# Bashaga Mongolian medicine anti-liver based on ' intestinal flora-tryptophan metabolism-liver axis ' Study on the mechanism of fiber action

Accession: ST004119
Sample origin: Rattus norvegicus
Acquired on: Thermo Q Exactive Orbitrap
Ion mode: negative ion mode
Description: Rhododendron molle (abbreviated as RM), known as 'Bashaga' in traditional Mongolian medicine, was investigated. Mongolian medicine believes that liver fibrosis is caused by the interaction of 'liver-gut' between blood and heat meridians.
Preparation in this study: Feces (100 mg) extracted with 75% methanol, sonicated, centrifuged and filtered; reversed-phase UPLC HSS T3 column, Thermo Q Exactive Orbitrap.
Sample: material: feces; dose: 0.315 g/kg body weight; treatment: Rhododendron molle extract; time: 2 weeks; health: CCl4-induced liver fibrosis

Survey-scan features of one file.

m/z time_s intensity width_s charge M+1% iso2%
586.3214 330 6.3e4 13 - - -
525.3796 330 6.0e4 9 - - -
551.1945 330 5.6e4 17 - - -
564.3169 330 5.2e4 13 - - -
325.1655 330 5.0e4 17 - - -
391.1550 332 4.1e5 9 - - -
132.8665 332 4.0e5 68 - - -
224.9082 332 2.8e5 26 - - -
533.3478 332 2.5e5 11 - - -
571.1954 332 2.3e5 11 - - -
259.1911 332 2.3e5 13 - - -
197.8889 332 2.1e5 11 - - -
438.2394 332 1.9e5 9 - - -
554.1231 332 1.8e5 21 - - -
510.3566 332 1.5e5 15 - - -
433.2950 332 1.3e5 11 - - -
572.3435 332 1.2e5 11 - - -
900.4919 332 1.2e5 17 - - -
433.2227 332 1.1e5 9 - - -
129.9745 332 1.0e5 32 - - -
548.2864 332 1.0e5 9 - - -
450.2943 332 8.4e4 9 - - -
199.8859 332 8.1e4 9 - - -
573.3497 332 7.8e4 9 - - -
104.9266 332 7.3e4 13 - - -
158.8455 332 6.8e4 13 - - -
453.2312 332 5.0e4 17 - - -
552.1266 334 1.9e5 19 - - -
545.2782 336 4.7e5 13 1 37 -
577.3638 336 4.0e5 6 - - -
578.2186 336 3.2e5 21 - - -
419.2432 336 2.8e5 11 - - -
363.1938 336 2.3e5 8 - - -
527.3032 336 1.6e5 23 - - -
535.3639 336 1.6e5 21 - - -
439.2695 336 1.6e5 19 - - -
407.2088 336 1.5e5 11 - - -
924.5006 336 1.4e5 11 - - -
797.5550 336 1.2e5 15 - - -
529.3191 336 1.1e5 23 - - -
335.2224 336 1.1e5 9 - - -
556.2069 336 9.1e4 17 - - -
495.3323 339 5.6e5 19 - - -
493.3532 339 5.4e5 11 1 31 -
565.2832 339 5.3e5 21 - - -
410.2307 339 5.2e5 13 1 19 -
453.2620 339 5.0e5 45 1 31 -
135.9697 339 4.7e5 32 - - -
523.2730 339 4.4e5 11 - - -
867.5292 339 4.0e5 13 - - -
112.9842 339 3.6e5 11 - - -
280.1241 339 3.6e5 21 - - -
469.2959 339 3.5e5 15 1 19 -
719.4123 339 3.4e5 11 - - -
555.3530 339 3.1e5 19 - - -
873.5451 339 3.0e5 13 - - -
865.6176 339 2.8e5 15 1 57 -
511.2725 339 2.8e5 11 - - -
513.2882 339 2.7e5 13 - - -
423.2749 339 2.5e5 23 - - -
535.2188 339 2.4e5 8 1 37 -
427.2610 339 2.3e5 8 - - -
464.3091 339 2.2e5 28 - - -
375.1842 339 2.2e5 11 - - -
465.2855 339 2.1e5 11 - - -
841.6178 339 2.1e5 11 - - -
455.2795 339 2.1e5 11 - - -
231.9310 339 2.1e5 8 - - -
655.4415 339 2.0e5 13 - - -
605.2029 339 2.0e5 21 - - -
245.0426 339 1.8e5 15 - - -
483.3319 339 1.8e5 17 - - -
495.3691 339 1.3e5 28 - - -
439.1797 339 1.1e5 15 - - -
109.3228 339 9.8e4 8 - - -
311.1496 339 9.5e4 11 - - -
478.2920 339 9.4e4 11 - - -
498.3183 341 5.7e5 8 1 13 -
511.3269 341 5.4e5 11 - - -
843.6333 341 5.1e5 8 - - -
459.3104 341 5.1e5 15 - - -
423.1845 341 5.0e5 8 - - -
487.2367 341 4.9e5 10 - - -
521.2406 341 4.9e5 11 - - -
483.2728 341 4.9e5 11 - - -
555.2984 341 4.7e5 11 - - -
475.2470 341 4.2e5 13 - - -
491.3381 341 4.1e5 50 - - -
409.1716 341 3.8e5 8 - - -
881.5057 341 3.8e5 6 1 60 -
554.2043 341 3.7e5 21 - - -
527.1867 341 3.6e5 13 1 30 58
525.2886 341 3.6e5 11 - - -
479.3374 341 3.5e5 23 - - -
505.2643 341 3.5e5 8 - - -
527.2650 341 3.2e5 15 - - -
951.4870 341 3.2e5 11 1 71 -
134.8636 341 3.1e5 26 - - -
541.2826 341 2.9e5 10 - - -
657.4573 341 2.8e5 8 - - -
521.3115 341 2.8e5 11 - - -
491.2100 341 2.7e5 30 - - -
585.4005 341 2.4e5 21 - - -
401.1996 341 2.4e5 19 - - -
457.2804 341 2.4e5 15 - - -
523.3635 341 2.2e5 15 - - -
511.3087 341 2.2e5 11 - - -
495.2776 341 2.1e5 8 - - -
391.2137 341 2.1e5 8 - - -
507.2952 341 1.8e5 26 - - -
531.2962 341 1.7e5 19 - - -
417.1950 341 1.4e5 10 - - -
103.3337 341 1.3e5 8 - - -
103.3320 341 1.3e5 8 - - -
467.3003 341 1.2e5 10 - - -
543.2985 341 1.2e5 21 - - -
585.3092 341 1.2e5 11 - - -
187.9408 341 1.2e5 28 - - -
519.2959 341 1.1e5 24 - - -
397.2592 341 9.7e4 21 - - -
517.2810 341 9.5e4 11 - - -
968.4813 341 8.4e4 17 - - -
409.2591 341 7.9e4 26 - - -
339.1993 341 7.3e4 28 - - -
333.2072 341 5.9e4 19 - - -
491.3008 343 5.7e5 10 1 29 -
393.1947 343 4.5e5 15 - - -
476.2625 343 3.4e5 13 1 49 -
505.3533 343 3.3e5 10 1 37 -
383.2413 343 2.9e5 8 - - -
863.6013 343 2.1e5 17 - - -
287.2224 343 2.1e5 21 - - -
285.2068 343 1.9e5 15 - - -
579.2208 343 1.1e5 13 - - -
544.2499 343 1.1e5 21 - - -
507.2763 343 5.3e4 19 - - -
448.3059 345 5.8e5 8 1 35 -
462.3215 345 5.6e5 6 1 27 -
594.3371 345 4.8e5 13 - - -
327.2174 345 4.1e5 11 - - -
128.0088 345 3.5e5 95 - - -
449.2911 345 3.1e5 23 - - -
403.2845 345 2.0e5 8 - - -
535.2726 345 1.7e5 13 - - -
572.3430 345 1.5e5 11 - - -
269.1756 345 1.4e5 6 - - -
443.2797 345 1.4e5 52 - - -
656.3291 345 1.3e5 8 - - -
423.3226 345 1.0e5 6 - - -
593.1291 347 5.9e5 9 - - -
164.8350 347 3.3e5 73 - - -
534.3065 347 2.7e5 8 - - -
280.6257 347 1.2e5 32 - - -
591.3183 349 3.6e5 9 1 27 -
695.2740 349 3.0e5 9 - - -
403.2488 349 2.5e5 6 - - -
622.2660 349 2.3e5 9 - - -
457.2573 349 2.3e5 9 - - -
496.3356 349 1.8e5 13 - - -
309.2067 349 1.6e5 21 - - -
216.0124 349 1.2e5 9 - - -
671.3411 349 1.0e5 17 - - -
451.3058 349 9.0e4 19 - - -
180.8987 349 3.6e4 15 - - -
549.2520 351 2.4e5 12 - - -
185.8646 351 1.8e5 17 - - -
233.1541 351 1.6e5 190 - - -
558.3649 351 1.1e5 19 - - -
469.2604 351 3.8e4 23 - - -
584.2832 358 2.7e5 12 - - -
569.1791 358 2.6e5 19 - - -
489.3586 358 2.5e5 17 - - -
615.3528 358 2.2e5 17 1 47 -
435.2499 358 1.8e5 15 - - -
477.3580 358 1.3e5 21 - - -
891.5941 358 6.6e4 17 - - -
463.2695 358 4.3e4 38 - - -
425.2462 359 5.8e5 6 - - -
552.1075 359 3.3e5 6 - - -
550.1105 359 2.8e5 15 1 32 -
407.2103 359 2.7e5 8 - - -
427.2427 359 2.4e5 6 - - -
519.2778 359 2.3e5 8 1 29 -
307.1911 359 1.9e5 10 - - -
542.1609 359 1.9e5 19 - - -
475.3425 359 1.7e5 23 - - -
235.9254 359 1.6e5 10 - - -
519.2264 359 1.5e5 15 - - -
377.2331 359 1.5e5 21 - - -
436.3048 359 1.3e5 8 - - -
578.1810 359 1.3e5 8 - - -
580.1971 359 1.2e5 12 - - -
464.3454 359 1.1e5 15 - - -
529.2417 359 1.1e5 8 - - -
576.2028 359 1.1e5 8 - - -
207.9303 359 1.1e5 10 - - -
527.3027 359 9.4e4 17 - - -
487.1733 359 9.0e4 12 - - -
524.3300 359 8.7e4 10 - - -
406.2674 359 8.3e4 10 - - -
839.6023 359 6.5e4 6 - - -
441.2852 359 6.0e4 19 - - -
471.2417 361 2.9e5 10 - - -
513.3425 361 2.7e5 19 1 33 -
488.3462 361 1.8e5 15 - - -
279.1597 361 1.8e5 8 - - -
552.1877 361 1.7e5 17 - - -
512.3222 361 1.2e5 17 1 38 -
603.1867 361 1.1e5 10 - - -
208.9356 361 1.0e5 23 - - -
362.8749 361 6.2e4 19 - - -
349.2018 361 6.0e4 9 - - -
533.3470 361 6.0e4 19 - - -
510.3512 361 5.7e4 6 - - -
453.2621 364 4.6e5 23 1 26 19
381.2255 364 1.9e5 9 - - -
455.2807 364 1.2e5 12 - - -
386.2908 364 9.2e4 17 - - -
571.1805 364 8.0e4 8 - - -
349.2380 364 5.7e4 17 - - -
875.6020 364 4.5e4 10 - - -
451.2157 364 4.1e4 12 - - -
463.3426 366 3.1e5 32 - - -
748.3869 366 2.7e5 9 - - -
643.3226 366 2.2e5 15 - - -
498.3516 366 1.7e5 19 - - -
443.2469 366 1.2e5 9 - - -
533.3106 366 9.1e4 19 - - -
443.3155 366 8.4e4 6 - - -
446.2988 366 6.0e4 19 - - -
531.3310 366 5.2e4 15 - - -
497.3132 366 4.7e4 21 - - -
105.9589 366 3.9e4 25 - - -
439.2699 366 3.8e4 15 - - -
363.2537 368 5.5e5 9 - - -
483.2725 368 5.0e5 19 1 27 -
465.2967 368 3.0e5 9 1 34 -
426.9672 368 2.5e5 9 - - -
419.2913 368 1.7e5 6 - - -
665.2370 368 1.6e5 9 - - -
401.2804 368 1.3e5 19 - - -
379.2158 368 9.5e4 15 - - -
383.2415 368 8.8e4 13 - - -
325.1654 368 7.6e4 6 - - -
586.2984 368 7.5e4 6 - - -
470.2990 368 6.5e4 11 - - -
494.3199 368 5.9e4 19 - - -
317.2597 368 4.8e4 13 - - -
537.2158 370 2.8e5 17 1 18 -
476.2628 370 2.4e5 11 1 38 -
277.1806 370 2.3e5 6 - - -
361.2052 370 1.8e5 13 - - -
501.2856 370 1.7e5 11 - - -
448.3146 370 1.4e5 25 - - -
207.1382 370 8.2e4 17 - - -
507.3685 370 6.9e4 15 - - -
359.2252 370 6.7e4 17 - - -
551.3585 370 6.3e4 28 - - -
500.3329 370 6.2e4 15 - - -
387.1845 370 5.7e4 15 - - -
545.3130 370 5.6e4 15 - - -
708.3770 370 5.4e4 13 - - -
319.1913 370 5.3e4 11 - - -
496.3357 372 1.7e5 15 - - -
671.3477 372 1.4e5 9 - - -
357.2642 372 1.2e5 13 - - -
211.1332 372 8.1e4 28 - - -
549.2883 372 6.7e4 17 - - -
514.2908 372 6.0e4 17 - - -
578.3118 372 5.2e4 24 - - -
497.3482 374 5.3e5 22 - - -
372.1661 374 1.9e5 9 - - -
489.2142 374 9.9e4 11 - - -
279.7963 374 6.9e4 51 - - -
541.3141 377 5.9e5 9 1 27 -
495.2791 377 5.1e5 13 1 31 -
539.3040 377 5.1e5 13 1 29 -
534.1916 377 4.3e5 15 - - -
256.0610 377 3.9e5 9 - - -
626.2178 377 3.3e5 9 - - -
653.2370 377 3.1e5 6 - - -
837.4950 377 2.9e5 9 - - -
497.2936 377 2.8e5 13 - - -
191.8541 377 2.7e5 32 - - -
508.1993 377 2.6e5 11 - - -
145.8609 377 2.3e5 77 - - -
598.1913 377 2.3e5 9 - - -
571.1954 377 2.1e5 11 - - -
527.2590 377 1.8e5 15 - - -
573.2514 377 1.7e5 6 - - -
516.1496 377 1.7e5 13 - - -
841.6175 377 1.7e5 13 1 56 -
559.1964 377 1.5e5 15 1 23 -
243.1960 377 1.5e5 15 - - -
391.4926 377 1.4e5 13 - - -
481.1804 377 1.4e5 11 - - -
521.2411 377 1.4e5 13 - - -
667.4752 377 1.4e5 9 - - -
863.6018 377 1.3e5 11 1 74 -
532.2125 377 1.2e5 11 - - -
351.1841 377 1.1e5 19 - - -
544.1759 377 1.1e5 11 - - -
637.1397 377 1.0e5 13 - - -
517.1544 377 1.0e5 9 - - -
544.2496 377 9.5e4 11 - - -
883.5000 377 9.3e4 13 - - -
622.1906 377 8.8e4 11 - - -
554.2046 377 7.7e4 15 - - -
356.0469 377 7.2e4 13 - - -
403.2152 377 6.6e4 11 - - -
553.3372 377 6.1e4 17 - - -
505.2631 377 6.1e4 32 - - -
521.3295 377 4.1e4 22 - - -
287.2224 379 5.6e5 11 - - -
174.9550 379 4.2e5 75 - - -
417.2279 379 3.5e5 13 1 36 -
523.3089 379 3.0e5 11 - - -
180.9179 379 2.7e5 56 - - -
552.1265 379 2.5e5 11 1 29 76
212.8839 379 2.3e5 71 - - -
423.1871 379 1.7e5 11 - - -
539.2154 379 1.6e5 17 - - -
453.2851 379 1.5e5 11 - - -
518.1464 379 1.5e5 11 - - -
139.8715 379 1.3e5 136 - - -
600.1881 379 1.0e5 9 - - -
573.1961 379 9.6e4 11 - - -
492.2343 379 9.4e4 11 - - -
449.2432 379 9.3e4 15 - - -
570.3271 379 9.2e4 26 - - -
178.9148 379 7.4e4 56 - - -
537.3791 379 6.9e4 41 - - -
158.8455 379 5.8e4 69 - - -
499.2721 379 5.5e4 11 - - -
480.2232 381 1.7e5 9 - - -
391.1616 381 1.1e5 15 - - -
567.2623 381 1.1e5 9 - - -
487.1732 381 7.7e4 13 - - -
408.2835 381 7.4e4 9 - - -
404.2476 381 6.3e4 11 - - -
557.3138 381 5.9e4 19 - - -
563.2671 381 5.5e4 24 - - -
184.9013 381 5.5e4 26 - - -
177.8437 381 5.0e4 43 - - -
233.8078 381 4.0e4 11 - - -
475.2685 381 3.9e4 26 - - -
583.3838 381 3.8e4 17 - - -
455.3162 383 3.1e5 9 1 36 -
488.3327 383 2.6e5 9 - - -
531.2992 383 2.5e5 9 - - -
431.3160 383 2.5e5 9 - - -
553.3164 383 2.4e5 11 - - -
570.3045 383 1.7e5 15 - - -
471.3430 383 1.6e5 11 - - -
512.2985 383 1.6e5 9 - - -
638.2178 383 1.3e5 9 - - -
479.3739 383 9.6e4 24 1 45 -
129.9744 383 9.2e4 73 - - -
433.2952 383 8.6e4 17 - - -
357.2280 383 7.9e4 22 - - -
341.2331 383 5.9e4 15 - - -
497.3127 383 3.8e4 30 - - -
461.3270 385 4.9e5 30 1 30 -
764.5203 385 4.2e5 6 - - -
407.3274 385 3.1e5 6 - - -
102.9473 385 2.5e5 67 - - -
437.2400 385 2.3e5 9 - - -
188.8937 385 2.2e5 67 - - -
163.9277 385 2.1e5 54 - - -
665.2368 385 2.0e5 9 - - -
343.2850 385 1.4e5 9 - - -
161.8745 385 1.1e5 30 - - -
507.2781 385 9.1e4 13 - - -
333.2069 385 8.4e4 28 - - -
555.3320 385 8.2e4 19 - - -
188.8605 385 8.0e4 28 - - -
550.1107 385 7.9e4 9 - - -
586.3149 385 7.3e4 17 - - -
486.2940 385 7.0e4 11 - - -
552.1083 385 5.1e4 9 - - -
136.9085 385 5.1e4 30 - - -
351.2174 385 5.0e4 19 - - -
637.4307 385 5.0e4 67 - - -
190.8576 385 4.4e4 22 - - -
249.9964 385 3.5e4 37 - - -
472.3145 387 5.1e5 11 - - -
521.3477 387 2.8e5 11 1 36 -
551.3035 387 2.1e5 13 1 34 -
643.3225 387 1.8e5 9 - - -
578.1815 387 7.7e4 9 - - -
474.2624 387 6.2e4 13 - - -
543.3351 387 6.1e4 9 - - -
119.9456 387 4.3e4 45 - - -
179.8407 387 3.2e4 19 - - -
551.2681 389 2.1e5 13 1 28 -
265.2171 389 1.7e5 20 - - -
491.2780 389 1.5e5 19 1 35 -
659.3178 389 1.4e5 13 1 32 -
166.8906 389 1.1e5 82 - - -
618.3042 389 8.8e4 9 - - -
